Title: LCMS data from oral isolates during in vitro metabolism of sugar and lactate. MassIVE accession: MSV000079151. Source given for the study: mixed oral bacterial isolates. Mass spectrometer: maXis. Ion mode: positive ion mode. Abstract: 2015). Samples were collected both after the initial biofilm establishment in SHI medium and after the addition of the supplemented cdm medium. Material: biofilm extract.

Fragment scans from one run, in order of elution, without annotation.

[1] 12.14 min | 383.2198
{"mass_to_charge": [172.115,383.216,116.053,173.118,174.112], "i": [999,901,194,58,44]}

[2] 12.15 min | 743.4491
{"mass_to_charge": [383.214,172.115,116.051,184.074,173.118,603.535,384.216,424.315,160.969,385.204,213.154,385.233,703.369,384.287,387.099,710.454,600.504,614.330,296.039,424.102,383.277,174.109,496.402,605.532,200.950,269.136,329.322,643.505,741.506,221.113,724.565,260.968,342.213,476.098,494.148,244.966], "i": [999,273,268,238,233,219,178,132,106,98,97,95,95,94,90,89,87,87,82,82,81,79,79,79,78,78,78,78,78,76,75,73,73,73,71,70]}

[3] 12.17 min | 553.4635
{"mass_to_charge": [553.458,537.500,135.000,319.167,349.232,475.021,516.271,282.271,252.273,416.306,264.265,234.978,223.966,335.261,518.487,501.309,423.168,491.162,551.334,323.995,422.263,551.378,478.002,260.936,374.900,550.504,551.622,239.974,354.271,376.273,549.912], "i": [999,168,127,119,119,111,111,108,102,102,100,98,96,94,88,86,84,82,80,78,78,76,72,65,65,63,63,59,57,49,49]}

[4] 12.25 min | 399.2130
{"mass_to_charge": [399.211,172.116,143.079,376.651,297.054,345.993,264.268,184.073,365.138,160.112,332.958,356.895,226.226,369.892,178.158,263.033,271.229,397.217,116.050,214.161,317.938,325.261,160.091,338.157,262.933,309.772,387.003,365.663,397.228,340.988,264.963,288.899,374.145,119.956,219.081,331.997], "i": [999,276,175,165,110,106,102,98,97,95,95,94,92,86,81,81,81,79,76,76,76,76,73,73,71,71,71,70,70,68,67,67,67,64,64,62]}

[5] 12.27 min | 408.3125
{"mass_to_charge": [250.178,221.174,406.294,236.162,266.174,136.073,222.178,251.177,150.093,248.160,362.302,178.118,137.077,206.152,220.165,250.145,178.070,109.049,194.139,237.165,122.058,125.003,164.106,223.183,373.248,172.108,185.075,209.149,194.975,166.081,353.231,406.429,340.323,151.100,237.968,342.887], "i": [999,448,403,306,226,214,179,151,134,130,112,107,89,88,80,67,63,62,62,61,55,54,54,54,54,53,52,50,46,45,45,44,43,42,42,42]}

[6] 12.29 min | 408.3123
{"mass_to_charge": [250.177,221.176,266.170,251.179,236.164,164.106,406.294,362.301,178.121,264.273,192.138,248.163,206.150,220.167,108.041,249.163,135.005,267.180,184.075,222.178,155.150,166.087,165.114,209.152,122.059,254.054,136.075,136.933,346.138,238.140,98.988,152.068,193.035,385.232,166.064,218.208], "i": [999,560,461,301,224,185,183,168,149,139,134,115,111,96,92,88,86,86,75,75,66,62,58,57,57,57,50,50,49,47,47,47,47,47,46,46]}

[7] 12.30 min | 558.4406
{"mass_to_charge": [558.439,256.262,257.269,173.080,515.440,175.085,556.517,333.202,556.334,265.276,98.099,135.000,556.470,196.116,404.918,470.763,288.926,520.050,293.893,398.345,489.043,221.172,325.204,525.278,550.267,406.843,529.748,174.128,237.097,223.100,336.929,353.912,439.056,183.093,276.999,555.461], "i": [999,392,262,220,114,113,109,108,101,94,92,90,89,87,86,86,82,82,75,75,75,73,70,70,68,65,65,63,63,62,60,60,59,57,55,55]}

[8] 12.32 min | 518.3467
{"mass_to_charge": [518.342,515.390,465.467,516.391,477.343,499.298,277.204,515.431,335.130,402.219,459.356,516.321,173.081,479.487,259.168,316.300,471.377,407.011,278.183,448.940,516.457,499.849,304.888,425.337,244.985,479.352,207.056,475.321,371.260,477.393,268.314,495.299,516.235,345.860], "i": [999,184,138,131,127,123,121,121,107,107,107,107,105,101,99,99,97,93,87,87,83,81,79,79,77,77,75,75,71,69,67,65,65,63]}

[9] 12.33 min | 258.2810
{"mass_to_charge": [258.279,156.897,147.120,107.084,100.986,231.219,238.112,202.927,141.983,192.869,256.114,256.305,219.951,139.110,255.067], "i": [999,355,330,300,285,285,270,265,235,235,220,200,180,170,170]}

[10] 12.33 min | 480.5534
{"mass_to_charge": [439.131,480.549,140.145,116.055,442.120,440.134,441.127,330.002,215.954,173.032,440.944,315.003,478.463,287.022,441.386,477.432,477.332,117.051,173.118,238.247,248.050,252.050,172.117,244.975,347.910,355.719,319.828,478.402,210.957,257.990,326.889,439.314,216.913,347.787,135.000,317.133], "i": [999,799,346,305,246,238,227,153,136,127,127,125,125,115,115,115,110,106,106,106,106,106,104,98,98,98,95,95,93,93,93,93,89,87,85,85]}

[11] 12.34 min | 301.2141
{"mass_to_charge": [301.211,258.251,240.240,276.257,97.100,275.272,257.246,256.904,259.908,254.266,259.289,299.342,275.249,164.876,259.254,181.092,283.254,296.985,95.081,157.156,285.294,182.108,277.300,282.283], "i": [999,606,257,205,165,138,118,110,110,108,106,106,104,100,100,86,86,80,78,78,70,68,64,64]}

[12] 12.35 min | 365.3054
{"mass_to_charge": [365.302,309.221,346.267,363.766,157.136,175.148,184.074,303.211,158.960,357.289,264.280,301.219,363.311,310.227,361.174,327.231,349.269,363.231,173.136,196.863,336.169,352.188,317.235,362.738,350.166,338.984,363.174,322.975,325.196], "i": [999,78,66,66,63,63,63,62,59,59,56,54,51,50,50,48,48,47,46,46,46,46,45,43,36,35,35,31,24]}

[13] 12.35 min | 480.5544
{"mass_to_charge": [439.130,441.131,480.552,442.124,172.116,440.134,387.207,213.081,478.334,287.024,221.151,217.103,285.150,242.279,269.011,204.092,253.949,278.777,116.054,288.098,283.264,461.294,149.128,365.294,441.239,441.669,141.971,197.056,439.902,477.414,329.250,477.451,395.062,226.115,312.172,412.352], "i": [999,971,940,360,259,252,224,143,137,135,132,124,124,122,122,117,115,115,113,113,111,111,109,109,109,109,102,102,100,100,93,91,89,87,87,87]}

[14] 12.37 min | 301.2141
{"mass_to_charge": [258.251,257.246,240.238,259.253,230.224,143.095,198.108,198.930,283.277,285.123,153.126,151.155,260.254,149.126,172.111,103.073,288.233,259.286,185.061,239.228,276.267,173.152,110.105,275.256,187.149,136.121,258.178,284.290,299.232,241.245,283.147,165.981,115.968,261.112,259.326], "i": [999,577,296,261,195,181,178,178,175,175,167,164,161,141,141,135,135,132,129,129,126,123,118,118,115,112,109,109,103,100,98,95,92,80,66]}

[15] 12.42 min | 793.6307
{"mass_to_charge": [408.308,250.177,409.286,184.074,266.172,221.176,248.169,236.160,282.290,249.170,791.618,410.286,222.179,185.076,763.511,342.806,415.163,146.980,739.382,135.002,576.993,722.975,130.056,220.163,413.258,136.072,164.108,192.134,221.018,380.842,137.077,362.301,108.050,126.000,238.131,411.795], "i": [999,950,845,697,435,382,333,324,314,299,247,231,228,207,207,204,200,197,197,194,182,182,179,179,179,176,176,176,176,173,166,166,163,163,163,163]}

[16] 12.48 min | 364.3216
{"mass_to_charge": [340.237,158.968,339.221,263.052,265.271,281.899,173.954,223.192,294.176,241.162,264.277,323.233,362.197,184.072,306.300,357.233,325.247,305.245,135.004,183.009,285.227,321.207,326.217,341.227,185.202,306.269,322.268,257.134,305.944], "i": [999,984,970,927,927,897,825,782,767,753,753,724,724,709,695,695,680,666,637,622,593,579,579,565,521,449,449,420,304]}

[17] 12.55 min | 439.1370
{"mass_to_charge": [399.195,172.115,310.308,439.131,116.053,327.232,98.058,173.117,215.266,148.124,437.300,307.213,436.316,117.051,252.173,174.111,184.131,255.983,135.085,174.049,286.310,400.200,437.372,226.957,311.309,337.283,379.282,331.221,437.235,400.277,436.403,200.933,402.151,390.263], "i": [999,659,628,462,334,186,159,146,141,139,135,130,124,122,117,110,108,108,106,106,106,106,106,102,99,99,99,95,91,77,77,73,73,69]}

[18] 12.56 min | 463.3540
{"mass_to_charge": [463.348,172.114,399.193,460.368,403.197,327.228,295.157,193.162,328.243,336.175,242.245,162.944,133.067,323.208,310.314,116.054,388.983,143.961,430.775,461.316,226.169,422.313,197.999,423.348,309.198,439.147,461.448,254.022,382.179,404.345,355.190,400.178,434.231,423.274,253.195,459.791], "i": [999,286,201,157,148,142,140,138,134,130,127,125,123,121,119,111,111,109,109,102,96,96,94,92,90,90,90,88,88,88,84,84,75,71,63,61]}

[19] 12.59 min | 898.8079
{"mass_to_charge": [522.596,523.598,172.115,135.002,547.085,270.977,539.327,751.172,523.377,577.270,679.538,311.020,174.112,473.292,173.113,480.263,524.606,720.045,762.906,522.712,378.198,399.192,491.916,617.499,790.387,184.069,277.131,764.171,521.566,448.139,728.604,200.956,599.514,810.527,647.490,697.559], "i": [999,607,142,96,94,80,79,77,68,68,66,65,62,58,56,56,55,55,54,53,52,52,50,50,50,49,49,49,48,47,47,46,45,45,44,44]}

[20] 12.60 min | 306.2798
{"mass_to_charge": [304.262,206.083,136.123,126.130,304.294,208.893,242.942,289.921], "i": [999,946,839,826,813,733,692,586]}

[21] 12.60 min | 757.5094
{"mass_to_charge": [399.192,172.114,184.073,116.054,400.196,173.116,401.191,186.075,327.226,754.545,755.562,477.333,381.293,395.296,104.106,468.348,476.302,753.577,753.125,174.122,320.216,619.601,164.008,184.885,643.879,400.138,414.926,578.940,605.963,403.269,124.998,314.021,374.222,562.296,150.126,395.217], "i": [999,630,444,442,223,192,177,172,152,146,131,128,117,117,108,108,108,108,106,102,102,102,100,100,100,99,99,99,97,95,93,91,90,90,88,88]}

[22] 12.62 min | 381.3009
{"mass_to_charge": [381.295,109.102,174.117,323.300,103.051,131.000,315.204,214.047,343.196,172.114,287.274,326.824,156.974,357.229,357.197,185.020,213.049,230.040,336.158,184.074,339.178,367.213,333.267,347.334,355.197,181.057,316.219,359.195,194.048,303.225,326.799,142.995,361.246], "i": [999,119,70,66,59,59,59,58,58,57,54,54,50,50,49,48,48,48,48,46,42,42,41,41,41,39,39,39,38,37,36,31,27]}

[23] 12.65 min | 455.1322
{"mass_to_charge": [415.187,417.185,453.524,116.052,172.115,416.190,352.109,443.344,395.167,156.139,173.126,261.080,418.204,452.518,128.145,453.372,136.110,380.263,398.170,402.482,173.107,396.159,243.939,438.334,453.463,135.004,288.027,409.210,409.323,453.419,360.933,298.022,315.144,410.007,286.034,401.297], "i": [999,308,260,245,224,197,168,156,145,136,131,129,129,129,125,122,120,120,118,118,116,116,106,106,100,97,95,95,95,95,93,91,88,88,86,84]}

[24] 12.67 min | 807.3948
{"mass_to_charge": [415.188,172.116,416.191,417.183,184.072,116.052], "i": [999,247,228,166,85,84]}

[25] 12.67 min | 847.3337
{"mass_to_charge": [455.129,457.126,172.116,456.130,156.138,847.332,128.142,352.107,184.073,458.128,471.102,447.359,459.122,354.102,395.159,643.238,661.201,473.104,208.073,285.024,452.514], "i": [999,660,479,227,179,165,139,125,124,121,108,98,88,60,53,53,52,50,47,44,42]}

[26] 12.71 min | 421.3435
{"mass_to_charge": [421.339,382.075,400.087,172.116,318.009,254.249,173.115,419.287,383.078,116.052,401.085,109.101,299.990,119.086,140.143,217.142,378.008,284.133,90.980,112.035,149.128,202.123,390.263,117.059,240.964,206.083,225.015,300.020,413.359,231.749,234.038,146.007,141.140,419.381,155.023,295.194], "i": [999,445,232,229,139,91,78,76,72,64,64,56,56,55,55,55,55,53,52,51,51,51,49,47,47,45,45,43,43,42,42,42,41,39,38,36]}

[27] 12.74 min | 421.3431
{"mass_to_charge": [421.339,172.117,400.083,384.083,173.121,195.985,143.088,317.005,222.132,379.255,119.081,218.923,412.356,285.809,184.066,329.001,184.888,319.014,354.283,401.302,315.222,353.235,382.073,418.815,124.999,318.008,419.293,161.126,398.297,242.933,270.984,397.233,381.273,310.311,419.214,98.913], "i": [999,108,108,82,73,71,68,64,63,63,62,62,61,60,59,59,57,57,56,53,52,52,52,52,51,51,50,49,48,47,47,47,46,44,44,42]}

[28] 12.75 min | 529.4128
{"mass_to_charge": [529.407,156.139,507.890,105.069,270.980,394.889,291.296,527.423,200.942,284.022,137.049,149.063,341.238,510.391,248.815,125.066,361.243,277.108,285.291,490.104,488.145,491.087,136.112,282.063,107.049,172.117,326.914,371.340,163.107,489.100,510.459,526.391,473.310,486.379,423.152,487.402], "i": [999,391,215,159,154,142,135,135,125,125,118,118,118,118,116,114,109,104,104,104,102,102,97,97,95,95,95,92,83,83,83,83,80,78,76,73]}

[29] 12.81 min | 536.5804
{"mass_to_charge": [536.576,282.279,283.281,534.492,284.294,317.210,219.140,467.177,497.378,173.080,380.958,286.293,216.927,284.350,496.362,256.958,268.115,534.402,146.101,298.307,398.917,423.872,491.303,281.305,487.934,382.342,226.954,237.017,335.881,264.264,354.365,364.260,496.437,239.157,337.261,403.877], "i": [999,258,198,195,169,153,144,140,140,138,129,127,120,120,115,113,113,113,107,107,107,107,107,104,104,98,95,95,95,93,93,91,87,84,82,80]}

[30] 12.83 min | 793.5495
{"mass_to_charge": [725.554,542.492,184.070,666.475,146.982,793.539,726.559,543.494,790.655,791.552,253.163,284.901,300.898,206.927,150.124,671.061,479.347,125.001,341.311,406.296,667.476,168.960,238.048,176.996,216.924,671.609,727.561,243.194,728.862,439.130,505.990,511.403,667.622,132.090,409.206,409.294], "i": [999,663,564,473,461,355,281,245,199,192,170,166,163,159,146,146,142,135,132,132,132,125,125,122,115,115,113,110,110,108,108,108,108,106,106,106]}

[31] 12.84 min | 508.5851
{"mass_to_charge": [506.398,301.996,466.210,204.091,117.057,158.116,505.323,472.258,506.561,294.067,506.457,269.306,363.383,453.340,470.141,471.095,372.968,504.849,215.158,381.327,466.532,505.394,226.954,294.101,314.801,493.652,461.392,465.193,494.329], "i": [999,841,731,719,707,707,707,658,646,609,585,573,560,560,560,560,548,536,512,512,512,500,487,475,463,414,402,402,402]}

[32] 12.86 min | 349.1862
{"mass_to_charge": [349.184,264.267,184.074,347.301,163.143,308.198,289.241,129.985,311.238,166.064,343.289,185.079,235.121,98.984,163.013,236.910,265.265,332.973], "i": [999,521,430,127,93,88,84,79,79,76,76,75,73,68,58,52,48,47]}

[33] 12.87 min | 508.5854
{"mass_to_charge": [508.582,506.569,309.282,131.161,381.335,506.366,149.165,459.215,469.335,333.289,366.310,463.305,155.073,467.366,305.813,351.109,499.435,505.525,506.471,276.079,379.336,170.148,256.295,491.320,151.130,492.534,135.104,177.169,469.137,505.475,311.312,432.214,445.299,265.965], "i": [999,134,105,99,99,99,95,95,95,93,93,90,88,83,82,82,82,82,82,80,80,78,78,76,75,75,73,73,71,71,68,65,63,61]}

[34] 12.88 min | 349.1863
{"mass_to_charge": [349.183,184.073,264.269,265.274,184.101,256.265,219.208,236.929,322.260,209.103,236.236,347.349,311.291,289.217,124.999,166.064,194.189,208.203,347.283,121.103,185.077,318.193,147.004], "i": [999,540,200,101,93,70,68,68,67,64,64,64,61,59,58,56,53,53,53,50,50,45,43]}

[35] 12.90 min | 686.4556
{"mass_to_charge": [686.451,150.126,226.954,679.932,684.591,371.167,445.236,186.192,184.076,288.923,265.967,489.087,683.642,328.175,412.857,150.153,616.231,684.746,200.949,549.492,647.460,364.952,417.086,191.908,367.339,469.089,501.305,268.960,659.415,251.191,280.134,350.234,595.180,645.425,684.449,564.437], "i": [999,182,157,132,126,106,105,103,101,99,97,97,97,94,94,92,90,90,83,79,79,78,78,76,76,76,76,74,74,72,72,70,70,70,70,69]}

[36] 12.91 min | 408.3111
{"mass_to_charge": [172.116,204.087,116.053,173.120,408.308,205.091], "i": [999,281,117,77,52,50]}

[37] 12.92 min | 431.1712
{"mass_to_charge": [431.170,227.080,172.117,228.082,245.089,116.055,229.075], "i": [999,953,267,121,119,105,85]}

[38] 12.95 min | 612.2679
{"mass_to_charge": [172.118,236.062,204.090,173.119,116.056,200.954,174.108,609.597,135.003,609.444,237.058,474.943,589.437,201.096,237.029,379.282,431.174,160.971,205.093,343.237,543.338,610.599,63.891,311.305,340.356,609.483,125.043,220.166,447.305,332.309,461.239,610.530,326.231,226.955,376.219,609.634], "i": [999,259,217,160,130,91,75,72,68,67,63,63,62,60,59,59,59,57,57,57,57,57,56,56,56,56,55,55,55,54,54,54,53,50,50,50]}

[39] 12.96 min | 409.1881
{"mass_to_charge": [172.117,204.090,116.054,173.121,184.077,205.096,128.142,174.117,264.273], "i": [999,223,123,104,73,54,54,48,46]}

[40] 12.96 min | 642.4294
{"mass_to_charge": [642.432,640.475,144.082,622.726,264.276,268.040,640.398,181.156,639.560,640.531,621.617,335.257,212.109,504.439,341.374,336.925,598.546,368.339,586.474,158.967,431.181,605.563,190.933,508.955,594.235,600.466,627.428,122.107,640.442,184.890,320.117,638.660,200.955,310.315,480.953,639.681], "i": [999,73,61,60,59,57,49,48,48,48,47,46,46,46,45,43,43,43,43,42,41,41,40,40,40,40,40,39,39,38,38,38,36,36,36,36]}
